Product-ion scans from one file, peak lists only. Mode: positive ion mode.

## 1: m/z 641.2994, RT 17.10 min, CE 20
76.9112 1
96.0443 2
108.8786 2
116.0077 1
129.1023 2
135.1579 2
157.8288 2
165.9770 2
178.2284 4
223.7739 2
230.9204 2
254.7972 1
329.9388 2
355.2673 2
389.8775 2
518.9255 2
536.0837 2
641.2994 100

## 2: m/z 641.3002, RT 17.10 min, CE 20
64.0324 1
74.9192 1
84.9175 1
126.0329 1
141.1068 1
399.0456 1
429.8145 1
459.3346 1
499.0816 1
509.9142 2
524.3807 1
573.9780 1
627.1058 1
641.2999 100

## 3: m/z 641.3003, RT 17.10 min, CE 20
63.9139 2
101.9867 1
124.8761 1
147.9134 2
207.1016 2
211.7841 2
360.3493 2
402.7599 2
455.2217 2
476.0603 2
624.3070 2
633.4056 2
641.3004 100

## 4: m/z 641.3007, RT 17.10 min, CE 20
103.0246 4
163.1821 2
173.7839 3
182.1202 3
214.7502 2
291.1878 3
374.1772 3
448.2656 4
464.0240 4
530.1783 3
531.4244 4
641.3000 100

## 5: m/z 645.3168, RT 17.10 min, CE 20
168.1010 5
178.2285 5
182.1168 100
183.1203 6
237.1017 2
277.0940 4
316.1538 4
391.0267 67
392.0295 8
409.0371 33
410.0399 3
645.3164 50

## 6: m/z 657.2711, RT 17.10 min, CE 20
63.9573 6
109.0945 6
143.0827 6
178.2282 15
247.1531 5
257.1606 5
271.0380 3
274.0926 9
286.1609 6
290.3347 6
291.9561 6
366.1375 7
467.6727 5
508.4191 6
576.5014 5
599.3139 4
608.5883 6
657.2707 100

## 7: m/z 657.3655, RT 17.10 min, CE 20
76.0698 1
78.0687 1
95.9342 1
132.1025 1
176.9172 1
204.0861 2
228.0413 1
236.9226 1
274.0917 1
319.0654 1
332.7415 1
347.9615 1
436.2906 1
454.2346 1
657.3668 100

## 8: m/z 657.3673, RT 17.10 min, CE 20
54.9624 2
81.0947 2
82.9032 2
118.1138 2
156.8427 2
247.0067 2
278.9150 2
340.7904 2
370.7411 2
426.1382 1
447.7335 2
450.0021 1
451.7562 2
466.7325 1
511.1414 2
599.2103 2
642.0997 2
657.3677 100

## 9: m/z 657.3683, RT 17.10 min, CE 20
63.9376 1
69.0839 2
133.0936 1
139.1574 1
288.7427 2
348.9464 1
365.4450 2
377.1110 1
400.3452 1
450.2132 1
513.8458 1
544.1292 1
570.5265 1
631.4937 1
657.3679 100

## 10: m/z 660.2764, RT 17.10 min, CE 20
68.9888 3
78.9383 3
126.1270 3
158.1211 3
176.0707 100
253.1742 3
266.8010 3
284.7509 3
309.1812 20
352.1026 7
359.1607 4
362.8561 3
472.3470 3
484.2444 16
528.1898 3
544.8663 3
613.0084 3
639.1631 4

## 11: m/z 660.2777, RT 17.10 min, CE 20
75.0051 2
83.8753 2
90.8907 2
159.1170 3
176.0710 100
184.0973 3
254.0897 2
277.7117 2
291.1718 4
309.1810 19
345.2096 2
352.1043 7
359.1617 5
382.0845 2
396.0617 3
484.2447 19
531.5980 2
608.6931 2

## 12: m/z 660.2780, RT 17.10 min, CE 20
129.9847 2
176.0710 100
184.0976 3
291.1714 3
309.1818 15
352.1044 4
359.1608 2
484.2448 15

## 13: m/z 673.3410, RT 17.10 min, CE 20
81.9671 6
169.9984 5
201.8994 6
203.2592 6
267.0447 7
280.2924 6
305.7097 6
380.0432 6
384.4344 6
388.9359 6
412.7877 6
430.0876 7
447.1094 6
518.7710 5
579.7490 5
640.5205 5
641.5236 6
673.3421 100

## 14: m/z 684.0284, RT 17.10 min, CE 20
104.0685 3
159.1170 5
281.2928 3
296.0703 17
304.0373 3
305.0403 4
318.0524 5
320.8551 3
320.9496 4
325.0472 4
387.9664 8
388.9648 100
406.9752 12
409.4903 4
429.0879 3
436.0788 3
439.8393 3
648.0532 16

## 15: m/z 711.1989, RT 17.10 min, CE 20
245.0697 3
263.0802 2
415.0963 2
415.1635 100
443.1370 22
509.4338 2
517.4916 2
523.0957 8
541.1065 5

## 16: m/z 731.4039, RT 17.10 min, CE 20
68.8795 6
72.0771 6
117.9707 4
124.1445 6
154.9548 5
179.8502 7
209.0139 6
250.1506 5
266.7412 5
331.9988 6
360.8367 6
387.2027 6
388.8112 6
454.0736 8
496.8734 6
529.0040 5
665.6220 8
731.4039 100

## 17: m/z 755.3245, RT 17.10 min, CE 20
92.9991 3
131.0531 6
152.9770 6
178.2276 9
181.1123 3
277.1960 6
283.9014 6
357.9166 6
457.2342 7
466.2341 100
487.8619 5
557.4773 5
642.2654 54
677.6165 5
736.0961 5

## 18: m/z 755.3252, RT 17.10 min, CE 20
81.9049 6
165.2088 6
202.1754 6
211.1874 6
254.9919 7
259.1169 6
295.6910 6
376.3524 7
403.1385 7
466.2341 100
473.2561 6
491.1833 7
494.7431 6
513.3538 8
536.7271 6
540.4852 7
541.8111 6
642.2659 48

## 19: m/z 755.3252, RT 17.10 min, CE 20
215.8880 6
250.8856 6
258.8642 5
267.9155 4
285.9495 3
310.2670 4
337.3069 4
397.2133 7
448.8260 6
466.2338 100
553.2148 6
585.9542 6
642.2660 56
660.3984 6
666.5488 6

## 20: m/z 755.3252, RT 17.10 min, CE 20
66.0652 3
152.8794 6
178.9379 6
207.8717 6
218.1328 5
244.9736 5
276.1525 5
361.6520 6
391.0639 6
466.2339 100
500.3295 6
517.1880 8
557.9006 7
569.4030 5
584.9684 5
642.2674 52
752.9832 6

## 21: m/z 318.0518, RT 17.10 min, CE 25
81.0693 2
84.0802 4
85.0279 5
125.0591 4
132.0439 2
155.0696 5
159.1166 6
177.1268 3
187.1111 3
195.1375 2
196.1325 2
204.9817 4
205.1221 5
223.1327 6
241.1432 3
277.0947 94
278.0981 10
318.0519 100

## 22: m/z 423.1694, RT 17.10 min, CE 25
138.0598 5
171.0812 6
178.2261 17
182.0728 6
187.1083 6
189.0470 12
189.1237 100
217.0419 72
247.0954 9
265.1115 10
307.1232 13
319.1230 6
335.1173 32
363.1126 10
381.1343 8
382.0954 6
400.1060 15
423.1652 6

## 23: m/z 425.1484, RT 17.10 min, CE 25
193.0539 6
211.0640 33
229.0748 12
237.0434 36
245.0701 24
249.1111 24
249.1463 36
255.0542 100
263.0805 11
273.0646 14
301.3549 6
311.9060 5
314.0698 5
360.9664 6
372.0725 5
389.2303 5
414.8448 5
425.1468 29

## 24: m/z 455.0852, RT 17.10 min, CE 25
73.1069 6
146.0600 12
178.2261 7
205.8041 7
210.9707 7
225.2349 6
235.0633 22
253.0738 59
262.0492 7
263.0216 57
263.0574 18
263.0696 25
279.1568 32
279.1941 8
321.0636 59
322.0716 100
393.6910 6
415.9016 7

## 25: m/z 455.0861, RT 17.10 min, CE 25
169.0495 4
171.0806 4
195.0320 6
235.0636 7
239.0216 7
253.0738 90
261.1125 10
262.1159 16
263.0216 38
263.0569 11
276.0904 6
279.0876 11
279.1229 5
279.1572 17
321.0634 67
322.0716 100
351.0765 7
395.0646 11

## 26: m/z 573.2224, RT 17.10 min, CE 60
56.9648 6
84.9596 4
98.9753 9
110.9752 6
116.9857 9
128.9857 7
134.9964 4
144.9807 11
146.9966 4
162.9912 8
171.0327 11
178.2171 4
209.0485 13
209.0845 6
227.0591 80
227.0955 7
245.0697 100
263.0802 27

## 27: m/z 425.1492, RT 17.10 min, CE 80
56.9649 100
91.0542 6
97.9676 7
105.0009 6
115.9781 5
133.9884 8
137.0272 18
155.0376 15
163.0428 9
165.0586 8
171.0326 15
181.0536 20
183.0327 11
183.0688 6
189.0434 6
201.0427 6
209.0480 7
211.0638 7

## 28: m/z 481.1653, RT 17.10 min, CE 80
56.9650 100
137.0272 8
153.0225 20
171.0330 82
179.0729 6
181.0539 7
183.0329 29
189.0437 36
192.0808 17
193.0888 17
194.0966 84
197.0487 14
201.0432 13
209.0486 21
227.0591 29
245.0695 6
250.0543 19
268.0645 26

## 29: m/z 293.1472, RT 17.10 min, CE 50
55.0534 23
56.9640 83
83.0483 10
83.9750 19
84.9590 22
120.0801 86
124.0362 15
151.0472 41
152.0312 14
160.0065 21
178.0170 100
179.0022 11
180.0327 80
190.0170 19
196.0276 70
198.0434 49
204.9817 9
208.0278 34

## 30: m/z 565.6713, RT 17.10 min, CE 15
78.0451 3
87.9285 3
203.8428 3
263.7144 3
296.0704 100
297.0744 8
333.1021 3
353.9418 3
363.1433 6
376.8772 3
377.0923 15
382.0927 3
387.7561 3
437.1131 30
438.1143 4
455.8141 3
459.3198 3
490.7276 3

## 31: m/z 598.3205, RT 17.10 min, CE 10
166.2126 6
168.9253 7
176.1753 6
209.1194 6
267.0741 6
350.3551 6
352.8463 6
420.9066 6
437.7535 6
456.4702 6
471.2619 7
492.2229 7
522.0909 6
536.4637 6
556.1131 7
587.3535 6
591.7082 6
598.3192 100

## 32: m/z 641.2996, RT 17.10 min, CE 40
80.9586 2
83.9713 4
84.0077 3
99.9162 4
139.0114 2
163.9521 4
301.3299 4
307.9600 3
447.8349 4
454.3352 3
519.7700 4
525.2875 27
537.3879 4
561.8726 4
583.2938 100
641.2988 65

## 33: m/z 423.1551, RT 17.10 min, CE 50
120.0441 34
132.0441 49
137.0596 38
151.0387 22
154.0648 19
161.0594 27
172.0390 19
182.0599 32
203.0700 100
246.0911 31
247.1080 23
262.0857 21
263.0944 21
273.0784 23
274.0860 24
278.1175 18
291.0889 44
306.1124 44

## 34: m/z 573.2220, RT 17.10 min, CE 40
50.0321 3
107.0851 4
111.9489 4
114.9257 5
225.8824 5
227.0585 23
245.0696 100
261.0494 5
263.0804 22
279.0897 4
282.8829 4
287.0807 11
311.8109 4
322.3029 5
397.0052 5
397.2191 8
481.3930 3
521.5686 4

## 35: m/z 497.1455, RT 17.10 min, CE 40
84.1040 5
157.0175 7
159.1171 14
171.0806 9
235.1007 26
261.0821 6
263.0592 7
275.0959 21
277.0755 6
279.0905 52
293.1070 9
297.1014 20
303.0909 100
313.1126 6
321.0650 8
321.1022 30
377.0916 12
435.9670 5

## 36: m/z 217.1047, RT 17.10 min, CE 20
217.1050 100

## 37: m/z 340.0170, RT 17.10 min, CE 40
95.0856 5
172.9433 5
179.0021 6
190.9536 6
197.0125 12
199.0271 5
209.0488 7
219.0336 6
227.0596 5
237.0435 22
253.0390 5
255.0544 100
273.0651 62
292.9653 5
298.9895 7
302.0467 6
317.0011 25
335.0113 13

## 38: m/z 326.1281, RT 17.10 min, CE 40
80.9477 2
85.0284 4
119.0853 2
130.9996 2
164.0701 2
171.0330 11
174.9899 3
189.0434 10
201.0072 6
209.0486 15
227.0592 100
241.0744 3
245.0697 96
250.0745 3
259.0852 2
262.0444 3
263.0806 17
268.0854 3

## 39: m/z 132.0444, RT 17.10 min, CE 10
86.0965 1
100.0288 1
109.0341 1
111.0203 1
113.9638 1
132.0445 100

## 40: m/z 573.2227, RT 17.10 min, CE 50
56.9649 5
76.8901 5
126.9703 5
170.9966 5
186.9909 5
190.9852 5
209.0484 6
227.0592 41
227.0956 7
245.0697 100
245.1063 5
263.0805 28
332.6882 4
353.0797 5
367.4413 5
386.3557 5
507.1380 4
566.7390 5

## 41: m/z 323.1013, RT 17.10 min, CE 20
233.0697 6
277.0960 100

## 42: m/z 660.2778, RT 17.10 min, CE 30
114.0664 2
122.0561 2
159.1171 4
171.0805 2
176.0709 100
261.0508 5
262.0531 4
291.1716 7
309.1819 6
341.0077 5
342.0108 5
352.1039 3

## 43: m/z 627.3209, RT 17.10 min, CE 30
171.0805 5
178.2248 4
197.9527 3
199.0788 2
229.8222 2
237.2475 2
325.2986 2
371.9290 2
400.3312 2
456.5036 2
487.0860 4
524.0854 3
525.7570 2
527.5715 2
564.3389 3
569.3149 4
585.8149 2
627.3206 100

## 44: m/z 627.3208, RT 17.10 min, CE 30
170.2130 3
222.2485 3
238.0969 3
310.2337 3
318.2522 3
320.6677 3
325.2393 3
345.2377 3
355.3684 3
356.6747 3
404.7355 2
451.1325 5
527.5035 3
530.4656 3
548.3828 3
569.3148 7
583.3655 3
627.3205 100

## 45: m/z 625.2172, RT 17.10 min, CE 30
103.0390 3
178.2278 5
218.9569 3
245.0699 3
261.0806 3
279.0904 17
297.0234 3
297.1010 6
303.0903 31
307.0867 4
321.1008 11
333.1003 6
337.0947 3
349.0970 3
377.0907 100
437.1116 5
449.1843 8
497.4272 4

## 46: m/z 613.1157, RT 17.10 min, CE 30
159.1171 4
197.1272 3
213.1245 3
269.7614 3
269.7983 3
290.3000 3
294.9945 3
318.0525 100
353.7916 3
354.0614 3
371.7902 3
487.8854 3
595.6246 3
607.8129 3
608.7776 3

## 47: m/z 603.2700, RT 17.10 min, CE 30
55.0067 4
98.1045 4
150.9871 3
163.2051 5
168.0820 4
178.2263 11
180.1018 6
181.1046 4
227.0590 8
236.8182 4
245.0698 35
262.9668 3
263.0800 13
356.1334 4
357.1379 8
415.1642 100
427.1940 4
476.1680 4

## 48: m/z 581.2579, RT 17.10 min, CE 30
171.0806 6
178.2270 3
263.0447 3
387.2146 3
405.1208 3
405.2253 100
581.2588 3

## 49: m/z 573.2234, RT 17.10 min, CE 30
135.1167 9
227.0587 25
245.0697 100
263.0800 32
287.0806 73
297.0646 5
301.0600 5
305.0887 5
315.0757 11
343.0702 30
367.1066 10
384.8454 4
385.1167 10
397.1893 35
403.0912 15
403.1278 11
555.2111 4
573.2217 5

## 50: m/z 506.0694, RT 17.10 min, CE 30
194.0960 19
206.0121 20
224.0226 21
250.0536 7
268.0642 16
275.0487 4
286.0747 3
293.0595 48
294.0630 5
311.0701 100
312.0734 11
329.0806 22
373.0164 6
381.0909 19
391.0272 5
399.1014 11
424.0968 9
442.1072 5

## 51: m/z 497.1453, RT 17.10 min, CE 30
159.1169 11
171.0808 12
194.9769 5
203.0707 7
204.0742 6
245.0502 4
264.0201 5
279.0912 17
285.1850 6
303.0911 66
321.0646 11
321.1013 19
321.1677 6
339.0755 8
353.0012 7
371.0109 6
377.0913 100
377.1190 5

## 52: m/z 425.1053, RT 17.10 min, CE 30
169.0233 20
181.0106 11
188.0016 14
199.0210 32
206.0121 91
223.0147 6
224.0227 100
242.0334 8
248.1286 5
248.9800 35
249.0731 33
249.1098 21
249.1460 16
269.9737 14
287.9847 24
321.0543 22
339.0648 15
345.0560 6

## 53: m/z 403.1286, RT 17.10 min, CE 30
111.0033 2
159.1168 3
178.2256 8
227.0695 3
227.0958 24
235.9614 3
245.1062 100
263.1169 36
287.1169 7
311.1506 2
315.1122 10
382.9989 2

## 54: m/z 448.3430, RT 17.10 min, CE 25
448.1676 1
448.2556 1
448.3424 100

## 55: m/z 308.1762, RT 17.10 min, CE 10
245.0697 2
268.0858 1
285.0241 1
308.1757 100

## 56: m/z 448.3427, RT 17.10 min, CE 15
448.1656 1
448.2552 2
448.3422 100

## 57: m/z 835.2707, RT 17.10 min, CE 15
333.1012 8
377.0911 62
419.1018 7
437.1123 100

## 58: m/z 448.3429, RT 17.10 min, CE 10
448.1654 2
448.2053 1
448.2556 2
448.3424 100

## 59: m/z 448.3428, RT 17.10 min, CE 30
85.0286 1
448.3425 100

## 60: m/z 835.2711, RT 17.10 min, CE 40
157.0173 3
159.1169 3
233.0850 2
235.1010 8
245.0487 2
261.0802 4
263.0592 7
275.0959 17
279.0905 18
293.1064 5
297.1013 7
303.0907 100
321.1012 31
377.0910 30

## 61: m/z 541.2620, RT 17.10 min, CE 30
540.2706 3
541.2620 100

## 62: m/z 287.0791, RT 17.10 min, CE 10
155.0337 6
204.9819 1
245.0005 2
245.0553 1
246.0058 1
247.0393 1
247.0863 1
264.0184 1
265.0501 1
287.0792 100

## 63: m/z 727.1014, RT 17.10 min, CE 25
171.0807 5
291.0542 3
297.0438 4
309.0651 2
315.0544 13
327.0541 4
329.0332 3
333.0646 2
353.0008 6
369.0647 3
371.0441 100
373.0597 2
389.0548 11
413.0545 9
431.0652 8
513.1224 2

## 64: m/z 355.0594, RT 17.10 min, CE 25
85.0285 2
171.0808 4
217.0159 3
245.0110 5
273.0059 4
290.8900 2
291.0165 100
301.0121 12
308.9006 7
314.0326 26

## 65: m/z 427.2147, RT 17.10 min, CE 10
251.1262 1
427.2147 100

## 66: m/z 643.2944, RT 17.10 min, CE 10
643.2934 100

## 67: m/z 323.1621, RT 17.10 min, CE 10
301.0496 1
323.1623 100

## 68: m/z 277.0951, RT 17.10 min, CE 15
277.0951 100
277.1406 1

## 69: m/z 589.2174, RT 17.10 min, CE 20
243.0908 2
285.1014 4
341.0917 5
383.0791 2
401.1126 100
413.1854 23
419.1235 3

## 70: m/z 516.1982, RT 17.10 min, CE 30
340.1659 100
516.1980 4

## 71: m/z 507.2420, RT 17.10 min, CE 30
331.2094 100
507.2421 5

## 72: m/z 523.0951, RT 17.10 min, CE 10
443.1379 94
523.0947 100

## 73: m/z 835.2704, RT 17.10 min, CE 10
333.1015 2
377.0910 16
419.1019 2
437.1124 100

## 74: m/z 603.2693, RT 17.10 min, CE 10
415.1636 100
416.1672 2

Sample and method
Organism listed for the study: Homo sapiens
Study: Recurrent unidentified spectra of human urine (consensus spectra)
